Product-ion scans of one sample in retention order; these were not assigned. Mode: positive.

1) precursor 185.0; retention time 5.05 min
125.0 (416), 134.0 (545), 134.5 (741), 139.0 (666), 142.0 (545), 143.0 (704), 144.0 (954), 146.5 (484), 153.6 (462), 155.6 (424), 158.5 (469), 165.0 (492), 174.0 (439), 185.0 (999)

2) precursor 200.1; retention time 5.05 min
108.0 (289), 141.0 (344), 157.0 (603), 157.0 (672), 158.0 (616), 165.1 (267), 175.0 (999), 180.0 (297), 185.0 (263), 186.6 (267), 191.1 (637), 195.0 (271), 195.6 (392), 198.0 (732)

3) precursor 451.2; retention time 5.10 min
113.0 (567), 322.9 (519), 351.1 (605), 357.8 (519), 363.2 (999), 365.9 (528), 381.2 (836), 382.2 (730), 383.0 (596), 392.2 (567), 405.2 (855), 415.9 (528), 423.2 (672), 428.2 (720)

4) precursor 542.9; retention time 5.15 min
135.0 (488), 279.7 (441), 369.9 (426), 405.2 (410), 464.9 (790), 477.2 (457), 480.1 (418), 484.9 (426), 490.0 (418), 498.5 (798), 501.0 (542), 505.1 (441), 507.5 (999), 534.8 (457)

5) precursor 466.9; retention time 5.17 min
140.1 (485), 316.3 (524), 365.9 (534), 391.2 (554), 393.9 (514), 396.8 (594), 399.1 (514), 399.2 (485), 419.2 (554), 421.3 (514), 430.9 (544), 438.2 (554), 442.2 (534), 446.9 (999)

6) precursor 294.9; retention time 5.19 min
185.9 (659), 206.9 (546), 225.4 (618), 227.9 (598), 230.9 (494), 231.4 (515), 234.1 (669), 245.1 (587), 250.9 (711), 251.9 (999), 269.9 (505), 270.9 (494), 273.0 (628), 293.2 (515)

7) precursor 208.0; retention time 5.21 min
126.0 (999), 136.9 (325), 167.0 (307), 167.1 (337), 171.0 (331), 176.0 (740), 181.0 (325), 185.0 (680), 188.6 (337), 189.2 (295), 195.0 (367), 203.0 (343), 204.6 (313), 205.1 (331)

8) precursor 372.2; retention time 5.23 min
270.4 (227), 274.9 (231), 287.4 (276), 290.9 (203), 303.0 (215), 309.2 (256), 310.2 (235), 312.4 (215), 330.9 (211), 331.5 (211), 336.9 (235), 341.9 (235), 354.9 (999), 361.9 (223)

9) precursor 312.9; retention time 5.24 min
106.0 (837), 125.1 (293), 201.0 (309), 233.9 (298), 241.9 (293), 255.9 (288), 258.9 (392), 270.6 (288), 276.9 (439), 278.9 (345), 294.9 (999), 295.9 (445), 296.9 (377), 312.9 (763)

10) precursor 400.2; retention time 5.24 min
207.4 (370), 279.9 (358), 292.2 (469), 302.9 (413), 310.2 (469), 328.2 (999), 329.2 (389), 331.4 (382), 339.9 (345), 354.9 (345), 361.5 (370), 364.5 (364), 372.2 (426), 375.9 (382)

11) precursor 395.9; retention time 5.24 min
265.2 (515), 269.9 (515), 272.9 (585), 293.0 (706), 295.9 (575), 298.3 (545), 310.2 (999), 335.9 (726), 338.5 (525), 354.7 (525), 370.5 (545), 377.9 (686), 380.3 (565), 395.9 (616)

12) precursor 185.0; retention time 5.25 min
114.0 (272), 125.0 (235), 127.0 (231), 127.9 (215), 134.0 (751), 143.0 (366), 144.0 (276), 149.1 (256), 157.0 (219), 163.0 (215), 173.0 (235), 175.0 (195), 180.0 (203), 185.0 (999)

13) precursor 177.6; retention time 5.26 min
107.0 (601), 117.0 (526), 131.1 (612), 133.0 (655), 134.9 (666), 139.0 (655), 139.5 (526), 148.6 (634), 155.0 (537), 157.0 (999), 158.0 (806), 159.0 (580), 166.5 (548), 175.0 (655)

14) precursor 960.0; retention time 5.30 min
415.2 (204), 445.3 (234), 658.2 (407), 691.1 (197), 806.6 (185), 828.6 (222), 858.6 (204), 864.6 (228), 865.8 (271), 873.6 (222), 894.6 (327), 948.6 (216), 959.7 (210), 960.0 (999)

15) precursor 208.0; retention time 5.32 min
98.0 (329), 139.0 (367), 148.9 (392), 153.6 (379), 155.0 (335), 157.9 (379), 159.1 (367), 161.3 (386), 165.6 (329), 166.5 (474), 167.0 (449), 167.9 (341), 185.0 (999), 208.1 (449)

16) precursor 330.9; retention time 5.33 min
167.9 (396), 194.4 (405), 244.9 (513), 261.0 (522), 266.4 (558), 269.9 (387), 270.4 (999), 272.9 (423), 276.9 (432), 284.5 (378), 290.9 (531), 299.9 (540), 306.6 (477), 308.9 (414)

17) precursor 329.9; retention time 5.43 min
181.9 (714), 203.0 (615), 220.9 (571), 229.9 (560), 233.9 (702), 276.0 (692), 283.9 (637), 284.9 (659), 289.4 (615), 289.5 (593), 289.7 (593), 290.9 (999), 313.0 (593), 322.9 (944)

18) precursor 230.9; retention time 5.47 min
149.9 (447), 165.4 (485), 173.9 (485), 175.6 (523), 177.6 (514), 191.9 (989), 193.9 (466), 195.6 (542), 200.5 (533), 200.9 (999), 216.9 (485), 222.4 (428), 224.1 (438), 229.1 (666)

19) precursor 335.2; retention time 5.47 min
154.8 (376), 157.4 (360), 158.9 (428), 251.1 (428), 270.9 (413), 276.9 (571), 286.9 (451), 291.4 (443), 291.9 (360), 294.9 (593), 299.9 (428), 312.9 (443), 321.1 (511), 335.2 (999)

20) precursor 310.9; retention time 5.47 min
232.9 (559), 259.9 (320), 259.9 (360), 262.0 (333), 269.9 (633), 271.9 (333), 272.2 (380), 276.9 (506), 277.9 (400), 288.9 (333), 294.9 (999), 304.9 (313), 306.9 (320), 309.2 (340)

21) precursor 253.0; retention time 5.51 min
130.9 (148), 162.9 (154), 187.9 (151), 194.9 (151), 198.9 (625), 203.9 (151), 210.9 (154), 213.4 (160), 216.9 (495), 217.9 (163), 219.9 (163), 232.9 (151), 234.9 (999), 253.0 (305)

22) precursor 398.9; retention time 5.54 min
216.3 (605), 273.6 (565), 292.0 (605), 311.4 (626), 318.0 (575), 320.9 (545), 322.9 (656), 349.4 (646), 351.9 (565), 354.9 (686), 358.4 (565), 359.9 (646), 376.5 (535), 399.2 (999)

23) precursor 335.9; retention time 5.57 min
192.0 (305), 256.4 (329), 258.9 (603), 276.9 (311), 277.2 (311), 277.6 (335), 277.9 (317), 292.4 (317), 294.9 (999), 299.9 (366), 304.6 (372), 313.0 (311), 313.1 (347), 317.9 (378)

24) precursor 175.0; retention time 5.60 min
116.0 (305), 118.0 (442), 132.5 (343), 139.0 (633), 142.0 (313), 142.2 (381), 143.0 (336), 143.0 (336), 157.0 (488), 157.0 (366), 158.0 (999), 159.0 (519), 175.0 (900), 175.1 (420)

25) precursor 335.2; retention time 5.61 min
234.9 (335), 237.9 (335), 258.9 (439), 270.0 (353), 276.9 (408), 294.9 (542), 295.9 (530), 297.9 (372), 302.9 (390), 309.9 (432), 312.9 (408), 314.9 (372), 317.9 (426), 335.2 (999)

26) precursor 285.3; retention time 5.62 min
105.5 (611), 213.9 (611), 216.9 (553), 219.9 (562), 233.9 (941), 240.6 (640), 241.9 (562), 242.9 (582), 243.9 (592), 244.9 (805), 259.4 (553), 261.9 (630), 269.9 (999), 285.3 (679)

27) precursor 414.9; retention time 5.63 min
125.7 (554), 233.8 (662), 278.8 (543), 327.9 (999), 337.4 (576), 347.8 (619), 349.9 (695), 359.9 (652), 367.9 (543), 370.9 (836), 373.9 (554), 385.1 (576), 391.4 (608), 415.2 (565)

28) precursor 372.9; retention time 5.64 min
246.9 (512), 290.8 (487), 294.8 (444), 295.2 (435), 299.0 (418), 325.4 (452), 326.1 (504), 330.9 (452), 331.4 (478), 340.4 (563), 342.2 (427), 342.4 (470), 354.9 (999), 371.2 (555)

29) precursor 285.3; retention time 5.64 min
178.9 (528), 214.0 (495), 221.9 (422), 224.9 (447), 233.9 (430), 244.9 (634), 252.4 (536), 253.4 (447), 254.0 (471), 260.9 (999), 269.9 (479), 270.4 (422), 270.9 (731), 273.9 (439)

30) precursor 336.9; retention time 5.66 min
214.9 (447), 268.9 (456), 272.9 (999), 276.9 (727), 278.9 (701), 288.9 (473), 294.9 (981), 296.2 (535), 299.9 (447), 300.9 (491), 301.9 (648), 307.9 (447), 315.6 (570), 337.2 (543)

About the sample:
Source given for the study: Montastraea annularis
Acquired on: maXis
Sample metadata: method: maXis
Project: M annularis microbial community isolates
Repository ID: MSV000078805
